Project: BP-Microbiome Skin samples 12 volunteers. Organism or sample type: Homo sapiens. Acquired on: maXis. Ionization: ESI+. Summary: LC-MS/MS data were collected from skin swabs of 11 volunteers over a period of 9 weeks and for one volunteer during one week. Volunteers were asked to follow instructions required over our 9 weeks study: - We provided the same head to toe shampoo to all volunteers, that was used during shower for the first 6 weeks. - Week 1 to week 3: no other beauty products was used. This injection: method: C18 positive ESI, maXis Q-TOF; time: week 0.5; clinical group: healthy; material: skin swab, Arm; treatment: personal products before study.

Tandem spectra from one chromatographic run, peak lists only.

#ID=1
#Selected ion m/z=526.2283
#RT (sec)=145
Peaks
140.067 <53>
195.098 <37>
209.087 <39>
211.078 <53>
212.075 <53>
215.138 <37>
223.065 <36>
229.091 <38>
253.085 <22>
255.911 <24>
258.069 <52>
272.076 <35>
283.054 <48>
292.011 <37>
304.673 <100>
310.135 <29>
311.121 <31>
326.086 <33>
347.145 <66>
355.152 <29>
403.026 <23>
419.351 <24>
433.154 <36>
434.044 <36>
463.134 <32>
483.932 <28>
491.060 <22>
520.334 <24>

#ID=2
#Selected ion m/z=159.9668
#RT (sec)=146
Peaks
84.959 <40>
97.968 <40>
97.992 <60>
107.091 <64>
113.962 <19>
115.976 <22>
125.984 <65>
131.969 <45>
136.948 <45>
143.997 <25>
159.965 <100>

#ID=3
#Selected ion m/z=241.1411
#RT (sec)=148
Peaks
86.099 <31>
99.044 <22>
123.058 <18>
125.071 <22>
127.039 <22>
141.065 <25>
181.089 <23>
188.149 <7>
195.125 <8>
197.130 <43>
204.172 <18>
207.068 <29>
223.116 <32>
238.925 <17>
239.162 <10>
241.139 <100>

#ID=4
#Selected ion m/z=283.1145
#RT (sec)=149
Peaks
89.059 <32>
99.083 <42>
111.083 <24>
149.091 <54>
173.079 <41>
183.106 <37>
187.164 <34>
192.069 <60>
193.894 <18>
208.105 <17>
223.196 <22>
227.130 <48>
235.081 <28>
243.132 <36>
247.131 <42>
249.076 <21>
263.917 <47>
266.135 <53>
267.166 <39>
279.085 <42>
281.138 <46>
283.113 <100>

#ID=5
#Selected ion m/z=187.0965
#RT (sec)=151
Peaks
95.086 <32>
105.070 <30>
119.962 <26>
123.079 <43>
158.097 <35>
160.977 <33>
168.112 <41>
169.083 <38>
170.087 <18>
170.118 <40>
171.105 <34>
187.099 <100>

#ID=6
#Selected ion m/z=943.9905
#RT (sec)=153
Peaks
121.896 <41>
169.064 <31>
283.111 <18>
284.129 <21>
299.092 <18>
331.138 <22>
424.083 <23>
431.178 <26>
438.974 <25>
467.177 <23>
473.216 <11>
507.078 <16>
521.128 <19>
549.159 <20>
581.084 <27>
621.916 <20>
667.170 <17>
686.122 <7>
686.330 <9>
765.309 <24>
773.083 <14>
808.371 <17>
846.134 <12>
853.848 <22>
862.298 <17>
899.020 <15>
903.370 <25>
943.981 <100>

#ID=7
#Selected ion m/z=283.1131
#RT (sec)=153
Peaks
95.049 <17>
141.091 <28>
147.083 <29>
176.084 <32>
179.104 <30>
205.131 <22>
222.937 <18>
224.141 <21>
239.131 <5>
239.159 <22>
249.145 <15>
251.154 <26>
255.092 <13>
259.121 <17>
260.075 <24>
265.097 <26>
265.146 <39>
281.128 <7>
283.114 <100>

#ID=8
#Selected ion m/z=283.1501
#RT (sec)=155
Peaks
143.094 <15>
147.078 <22>
160.081 <2>
166.082 <18>
168.104 <16>
177.127 <15>
178.124 <19>
194.964 <17>
203.094 <22>
209.122 <7>
219.019 <10>
227.076 <18>
229.130 <17>
240.143 <10>
249.132 <15>
251.085 <17>
260.081 <6>
265.061 <14>
265.110 <8>
267.169 <13>
269.945 <11>
281.140 <17>
283.150 <100>

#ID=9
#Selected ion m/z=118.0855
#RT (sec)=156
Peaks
93.326 <21>
118.087 <100>

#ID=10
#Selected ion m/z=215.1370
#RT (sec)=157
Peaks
85.040 <48>
124.112 <35>
126.129 <29>
151.103 <39>
154.122 <56>
155.120 <39>
165.933 <43>
168.099 <45>
172.133 <100>
181.084 <45>
192.957 <28>
196.985 <34>

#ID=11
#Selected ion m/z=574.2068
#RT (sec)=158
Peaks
163.045 <44>
179.056 <11>
181.047 <100>
182.053 <49>
197.074 <30>
245.179 <39>
273.073 <35>
281.128 <40>
291.067 <50>
293.146 <28>
295.148 <41>
297.135 <18>
323.131 <52>
325.096 <53>
330.964 <41>
343.176 <48>
343.202 <25>
363.131 <28>
419.079 <20>
462.873 <14>
476.309 <20>
478.772 <35>
483.040 <12>
499.275 <34>
535.797 <26>
566.707 <19>
571.273 <36>
571.862 <13>

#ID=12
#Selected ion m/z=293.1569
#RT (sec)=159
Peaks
107.072 <13>
108.892 <11>
124.092 <22>
171.069 <15>
171.141 <16>
173.058 <13>
185.013 <14>
185.094 <21>
190.116 <9>
221.157 <16>
233.126 <56>
249.038 <14>
250.159 <18>
257.179 <12>
258.184 <14>
266.962 <14>
274.014 <5>
274.155 <11>
275.272 <10>
293.157 <100>

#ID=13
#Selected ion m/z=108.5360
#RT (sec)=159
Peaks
87.001 <50>
87.793 <18>
88.341 <18>
89.504 <50>
97.513 <46>
98.510 <100>
98.532 <16>
100.159 <9>

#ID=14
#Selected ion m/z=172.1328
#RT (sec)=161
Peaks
88.955 <50>
109.096 <39>
114.106 <53>
153.968 <29>
154.122 <69>
172.135 <100>

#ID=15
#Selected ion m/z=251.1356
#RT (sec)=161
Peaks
99.077 <18>
107.128 <10>
125.098 <16>
141.026 <11>
191.103 <100>
192.107 <27>
193.953 <7>
211.116 <8>
216.143 <14>
217.143 <12>
251.136 <15>

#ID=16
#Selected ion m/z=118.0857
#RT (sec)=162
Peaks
94.814 <12>
118.087 <100>

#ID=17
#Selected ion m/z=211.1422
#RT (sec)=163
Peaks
89.059 <30>
91.062 <35>
93.069 <57>
94.073 <34>
105.064 <24>
110.092 <24>
133.100 <47>
149.057 <41>
150.124 <31>
151.091 <41>
151.116 <100>
152.115 <30>
152.803 <25>
157.870 <11>
166.090 <38>
168.138 <24>
169.127 <27>
175.096 <35>
188.802 <15>
193.134 <34>
194.113 <25>
195.089 <32>
195.118 <86>
196.915 <17>
202.011 <52>
211.140 <75>

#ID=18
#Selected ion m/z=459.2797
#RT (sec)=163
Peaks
89.060 <38>
90.067 <36>
110.074 <51>
129.102 <25>
130.048 <36>
133.090 <100>
161.056 <42>
172.089 <30>
177.112 <42>
185.148 <37>
218.096 <28>
223.154 <30>
227.041 <33>
257.077 <46>
283.165 <29>
287.183 <30>
310.058 <42>
352.038 <29>
415.351 <32>
416.247 <30>
417.327 <44>
429.220 <26>
433.063 <44>
434.981 <30>
443.229 <36>
452.196 <28>
457.224 <38>
459.275 <79>

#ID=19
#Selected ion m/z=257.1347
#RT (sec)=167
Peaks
84.034 <13>
89.057 <17>
95.086 <14>
110.065 <15>
123.080 <12>
136.104 <12>
149.130 <9>
165.069 <18>
210.989 <10>
217.111 <15>
221.134 <11>
238.133 <17>
239.146 <12>
241.149 <13>
257.136 <100>

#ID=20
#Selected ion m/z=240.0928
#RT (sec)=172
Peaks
99.038 <27>
109.104 <29>
146.017 <33>
177.128 <28>
179.110 <35>
181.123 <40>
191.101 <20>
195.092 <29>
195.123 <34>
209.850 <20>
209.905 <20>
216.991 <17>
240.091 <100>

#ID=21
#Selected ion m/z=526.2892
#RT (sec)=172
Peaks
118.094 <56>
153.091 <67>
169.047 <63>
177.054 <45>
181.041 <90>
182.048 <50>
188.166 <50>
207.100 <47>
220.067 <64>
230.070 <67>
238.093 <58>
242.989 <48>
280.026 <52>
281.141 <49>
289.103 <47>
307.052 <48>
307.110 <77>
307.141 <50>
307.148 <48>
308.115 <45>
313.108 <55>
338.987 <56>
401.129 <53>
403.106 <53>
437.268 <46>
489.524 <53>
516.740 <48>
526.296 <100>

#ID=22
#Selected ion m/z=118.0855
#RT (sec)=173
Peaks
92.038 <5>
118.087 <100>

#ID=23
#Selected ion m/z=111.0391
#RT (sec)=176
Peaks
87.007 <75>
99.016 <100>

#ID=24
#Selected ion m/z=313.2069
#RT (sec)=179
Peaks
89.057 <67>
111.075 <51>
115.030 <29>
133.085 <85>
135.047 <27>
149.057 <30>
150.807 <27>
151.047 <28>
151.125 <23>
157.122 <33>
163.075 <26>
199.117 <32>
210.121 <39>
217.105 <32>
226.044 <40>
233.089 <27>
235.731 <31>
239.127 <23>
248.107 <29>
252.031 <24>
253.106 <36>
257.150 <28>
274.086 <39>
283.178 <33>
293.133 <25>
296.185 <100>
296.688 <29>
304.701 <30>

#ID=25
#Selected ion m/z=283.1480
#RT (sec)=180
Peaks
97.067 <93>
125.093 <70>
141.092 <73>
153.091 <63>
183.104 <70>
186.091 <73>
208.111 <61>
223.128 <63>
225.104 <39>
228.135 <44>
233.059 <62>
236.137 <62>
237.088 <56>
240.918 <100>
246.148 <73>
249.167 <68>
265.114 <59>
266.073 <49>
266.170 <65>
267.183 <76>

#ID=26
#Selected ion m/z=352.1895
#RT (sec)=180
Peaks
101.062 <87>
115.108 <92>
134.097 <50>
139.052 <83>
155.033 <73>
166.082 <78>
171.076 <77>
192.066 <83>
199.072 <75>
240.085 <73>
250.141 <78>
272.151 <75>
280.079 <75>
287.116 <75>
293.164 <100>
298.171 <80>
306.919 <65>
307.100 <55>
307.125 <60>
317.067 <58>
326.079 <58>
331.077 <68>
331.330 <73>
333.298 <62>
334.820 <58>
336.244 <88>
350.161 <55>

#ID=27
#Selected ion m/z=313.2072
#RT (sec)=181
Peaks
89.057 <100>
102.066 <73>
107.052 <61>
124.077 <58>
127.071 <63>
129.053 <39>
131.048 <42>
133.080 <93>
134.094 <59>
137.057 <40>
149.057 <43>
151.093 <39>
155.097 <56>
169.097 <42>
199.125 <69>
210.106 <54>
219.128 <48>
231.072 <50>
261.115 <60>
276.140 <46>
277.129 <41>
279.148 <41>
283.125 <43>
296.178 <47>
297.283 <41>
299.088 <61>
307.170 <67>
311.162 <44>

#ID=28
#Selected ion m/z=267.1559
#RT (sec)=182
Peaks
79.021 <74>
99.041 <71>
151.110 <74>
171.935 <74>
173.095 <93>
183.106 <80>
207.097 <52>
213.166 <54>
215.001 <65>
221.027 <100>

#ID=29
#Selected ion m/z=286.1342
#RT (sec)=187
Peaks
111.050 <22>
111.119 <34>
154.084 <23>
205.071 <37>
209.116 <30>
225.151 <24>
233.135 <21>
251.129 <27>
252.119 <20>
253.155 <39>
267.118 <23>
267.153 <10>
267.264 <26>
269.168 <17>
283.295 <14>
286.138 <100>

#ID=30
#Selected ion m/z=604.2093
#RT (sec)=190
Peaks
158.969 <12>
165.051 <16>
185.042 <15>
187.074 <10>
190.057 <16>
192.055 <11>
218.096 <17>
240.134 <11>
265.100 <24>
275.147 <10>
295.131 <15>
307.083 <11>
309.096 <12>
325.189 <12>
367.089 <14>
373.162 <11>
394.101 <18>
400.989 <15>
411.100 <14>
440.149 <15>
441.150 <25>
534.822 <11>
550.320 <11>
572.533 <11>
573.847 <11>
597.003 <10>
602.190 <11>
604.208 <100>

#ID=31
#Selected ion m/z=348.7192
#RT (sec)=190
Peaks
89.055 <94>
133.083 <48>
134.090 <33>
149.983 <33>
155.097 <47>
164.067 <46>
164.102 <47>
173.056 <61>
177.109 <84>
199.119 <42>
200.077 <38>
200.933 <39>
208.131 <45>
221.137 <100>
225.095 <60>
237.027 <49>
241.090 <45>
284.186 <42>
310.095 <59>
311.204 <37>
312.142 <41>
315.059 <47>
318.701 <38>
319.095 <44>
330.140 <46>
339.108 <35>
341.209 <38>
345.966 <38>

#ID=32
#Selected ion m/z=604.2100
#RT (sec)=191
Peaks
181.057 <72>
227.041 <37>
255.050 <36>
279.120 <37>
335.042 <52>
343.088 <53>
343.147 <42>
363.127 <48>
379.200 <40>
389.116 <45>
396.144 <34>
399.121 <51>
417.087 <48>
425.109 <38>
437.193 <60>
440.141 <35>
440.191 <35>
441.137 <68>
445.080 <41>
458.142 <43>
487.275 <38>
496.171 <39>
526.146 <44>
544.057 <48>
555.148 <45>
572.172 <45>
600.698 <33>
604.213 <100>

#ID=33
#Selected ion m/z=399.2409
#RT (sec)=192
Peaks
99.042 <28>
133.083 <31>
137.045 <26>
143.070 <29>
149.059 <31>
165.091 <28>
177.117 <21>
194.812 <35>
196.126 <22>
211.095 <100>
212.101 <39>
221.113 <25>
243.064 <23>
252.125 <28>
258.066 <24>
260.059 <28>
285.177 <56>
304.188 <27>
307.020 <28>
323.188 <36>
337.703 <26>
338.168 <30>
351.128 <29>
363.229 <28>
366.335 <26>
383.147 <38>
391.052 <22>
397.256 <25>

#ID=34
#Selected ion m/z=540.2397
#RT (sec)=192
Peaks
131.050 <35>
133.081 <26>
133.972 <28>
137.057 <56>
140.069 <28>
155.073 <32>
161.015 <31>
177.090 <100>
181.051 <72>
199.062 <28>
207.114 <27>
211.171 <32>
277.079 <27>
318.059 <30>
323.149 <26>
339.115 <26>
343.093 <26>
351.132 <26>
353.170 <33>
356.224 <32>
363.157 <27>
370.131 <27>
371.191 <35>
452.124 <33>
500.239 <29>
515.493 <30>
537.211 <26>
538.197 <26>

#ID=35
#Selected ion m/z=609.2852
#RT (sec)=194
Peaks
151.073 <21>
233.071 <100>
234.081 <17>
235.069 <14>
235.097 <17>
236.103 <16>
236.999 <17>
247.094 <14>
266.095 <14>
268.077 <18>
281.194 <22>
298.164 <17>
306.129 <14>
323.134 <17>
327.084 <15>
327.207 <16>
329.137 <14>
375.131 <20>
399.228 <16>
421.181 <19>
421.267 <18>
422.194 <18>
499.346 <19>
525.147 <15>
560.924 <15>
561.221 <17>
593.247 <17>
598.994 <17>

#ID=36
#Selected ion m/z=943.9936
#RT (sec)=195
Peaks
128.967 <54>
207.066 <46>
246.104 <55>
263.123 <58>
296.122 <82>
303.128 <69>
311.186 <69>
316.150 <63>
341.139 <81>
395.194 <62>
433.849 <50>
466.065 <54>
489.154 <63>
515.177 <64>
523.077 <41>
528.204 <49>
566.271 <44>
579.355 <54>
588.010 <42>
631.256 <100>
683.188 <63>
787.063 <58>
804.453 <63>
877.071 <51>
879.923 <49>
916.846 <49>
918.695 <81>
941.259 <42>

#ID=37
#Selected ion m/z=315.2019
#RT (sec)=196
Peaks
107.047 <41>
119.075 <48>
133.062 <36>
148.076 <50>
149.062 <78>
151.108 <51>
161.020 <43>
167.103 <19>
187.104 <30>
191.097 <31>
203.100 <22>
212.164 <41>
237.157 <35>
238.164 <45>
245.155 <46>
246.101 <44>
247.028 <26>
255.171 <100>
268.165 <47>
274.198 <29>
275.246 <27>
280.242 <32>
283.188 <40>
284.095 <32>
287.122 <21>
297.132 <38>
299.099 <50>
299.178 <29>

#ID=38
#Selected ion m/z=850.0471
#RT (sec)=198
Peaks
151.044 <39>
169.080 <39>
181.051 <38>
276.964 <35>
307.208 <38>
309.117 <32>
350.964 <32>
353.099 <37>
365.210 <40>
375.142 <32>
424.902 <36>
436.906 <36>
452.234 <33>
495.316 <51>
502.893 <35>
517.124 <29>
546.238 <30>
581.199 <32>
656.018 <29>
675.983 <62>
727.141 <31>
749.329 <31>
765.133 <35>
792.292 <43>
808.010 <74>
808.998 <58>
811.975 <35>
850.037 <100>

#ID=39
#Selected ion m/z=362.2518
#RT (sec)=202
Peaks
76.037 <62>
95.087 <50>
110.069 <39>
122.061 <38>
123.118 <54>
137.057 <44>
142.116 <42>
149.057 <44>
149.093 <39>
181.051 <44>
191.142 <44>
199.133 <49>
214.160 <60>
215.173 <66>
221.116 <40>
245.147 <39>
251.188 <53>
277.083 <44>
305.183 <40>
309.163 <44>
309.201 <60>
325.124 <49>
326.233 <100>
327.151 <49>
327.218 <71>
344.228 <49>
345.247 <43>
347.302 <47>

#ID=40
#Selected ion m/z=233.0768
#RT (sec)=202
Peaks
81.067 <7>
112.840 <16>
114.008 <10>
140.061 <9>
167.131 <4>
168.943 <9>
170.084 <11>
173.078 <10>
182.840 <5>
196.979 <9>
208.981 <6>
217.114 <8>
218.123 <6>
233.076 <100>

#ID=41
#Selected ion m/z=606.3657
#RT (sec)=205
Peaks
99.045 <30>
111.081 <45>
133.062 <31>
133.082 <54>
155.119 <30>
177.111 <26>
195.122 <38>
269.136 <32>
284.189 <30>
347.105 <31>
355.241 <33>
369.072 <31>
372.222 <26>
382.179 <29>
415.266 <28>
434.184 <29>
450.219 <28>
480.230 <29>
481.246 <27>
525.370 <32>
551.146 <28>
589.335 <64>
589.829 <70>
590.248 <31>
595.786 <28>
597.849 <100>
598.344 <34>
600.321 <40>

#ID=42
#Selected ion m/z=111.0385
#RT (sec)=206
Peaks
87.001 <97>
88.024 <69>
91.028 <52>
99.013 <100>

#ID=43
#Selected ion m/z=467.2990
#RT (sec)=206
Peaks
99.050 <65>
107.967 <55>
129.087 <62>
133.083 <64>
173.131 <66>
181.094 <68>
199.131 <65>
208.108 <100>
227.202 <64>
247.228 <75>
263.143 <60>
267.108 <59>
301.200 <60>
309.212 <54>
353.203 <64>
370.173 <64>
381.736 <66>
391.131 <68>
417.055 <69>
420.831 <75>
421.079 <74>
441.251 <72>
447.196 <62>
450.298 <68>
450.777 <61>
459.292 <60>
459.334 <75>
465.239 <62>

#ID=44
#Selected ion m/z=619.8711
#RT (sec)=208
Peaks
116.079 <95>
123.080 <71>
199.100 <67>
207.066 <89>
217.085 <84>
251.006 <92>
253.073 <70>
274.936 <71>
284.072 <92>
294.162 <94>
309.953 <65>
333.196 <67>
371.218 <87>
373.143 <84>
385.260 <79>
398.287 <84>
415.254 <68>
450.186 <75>
451.305 <68>
468.003 <70>
478.255 <67>
496.064 <100>
558.287 <76>
571.069 <67>
611.359 <94>
611.854 <86>
618.193 <83>
619.880 <87>

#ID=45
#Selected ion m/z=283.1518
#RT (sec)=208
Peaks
89.057 <25>
101.058 <33>
121.101 <45>
159.114 <40>
161.078 <25>
175.073 <10>
176.081 <36>
190.096 <28>
205.125 <58>
207.146 <32>
209.182 <13>
213.134 <29>
222.104 <25>
225.098 <30>
227.122 <22>
247.141 <40>
261.083 <25>
265.135 <33>
267.225 <18>
283.149 <100>

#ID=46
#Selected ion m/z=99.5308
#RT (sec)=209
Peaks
79.018 <46>
81.518 <42>
88.025 <42>
90.524 <43>
99.530 <100>

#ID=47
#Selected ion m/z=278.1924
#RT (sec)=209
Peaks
149.016 <28>
165.869 <35>
176.977 <45>
199.996 <45>
228.908 <21>
237.107 <10>
237.284 <14>
241.152 <24>
243.152 <100>
253.896 <42>
259.130 <35>
278.190 <78>

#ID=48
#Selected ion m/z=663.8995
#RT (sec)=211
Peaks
76.039 <55>
90.981 <49>
195.134 <69>
219.072 <40>
239.142 <40>
283.178 <51>
321.115 <42>
337.090 <33>
351.226 <40>
367.165 <34>
375.204 <48>
378.144 <44>
378.218 <41>
404.852 <35>
408.006 <44>
415.270 <48>
416.227 <52>
428.668 <57>
457.049 <48>
470.181 <42>
549.285 <44>
580.964 <35>
613.364 <43>
637.224 <40>
643.820 <40>
655.886 <52>
657.174 <34>
663.906 <100>

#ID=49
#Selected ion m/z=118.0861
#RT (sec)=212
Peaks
118.032 <16>
118.085 <100>

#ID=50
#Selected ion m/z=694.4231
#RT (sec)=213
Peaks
89.061 <38>
95.084 <40>
133.085 <53>
137.061 <49>
177.111 <38>
187.096 <38>
245.067 <45>
249.139 <43>
279.171 <41>
283.179 <41>
317.131 <38>
351.202 <38>
417.132 <40>
463.293 <39>
493.208 <38>
505.290 <37>
539.125 <37>
669.900 <39>
677.389 <53>
677.920 <50>
681.236 <40>
685.909 <91>
685.995 <44>
686.404 <51>
686.429 <82>
686.898 <60>
687.954 <38>
694.430 <100>

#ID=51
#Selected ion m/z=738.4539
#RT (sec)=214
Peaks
129.053 <49>
133.084 <100>
139.040 <46>
152.050 <36>
175.112 <38>
216.915 <36>
240.153 <36>
265.139 <43>
289.935 <37>
305.156 <52>
310.121 <41>
328.117 <32>
348.132 <48>
393.087 <36>
393.781 <35>
401.230 <40>
450.992 <34>
453.262 <34>
457.190 <34>
518.939 <35>
522.963 <36>
582.355 <53>
592.318 <33>
612.754 <33>
695.108 <37>
710.905 <35>
729.946 <45>
732.410 <34>
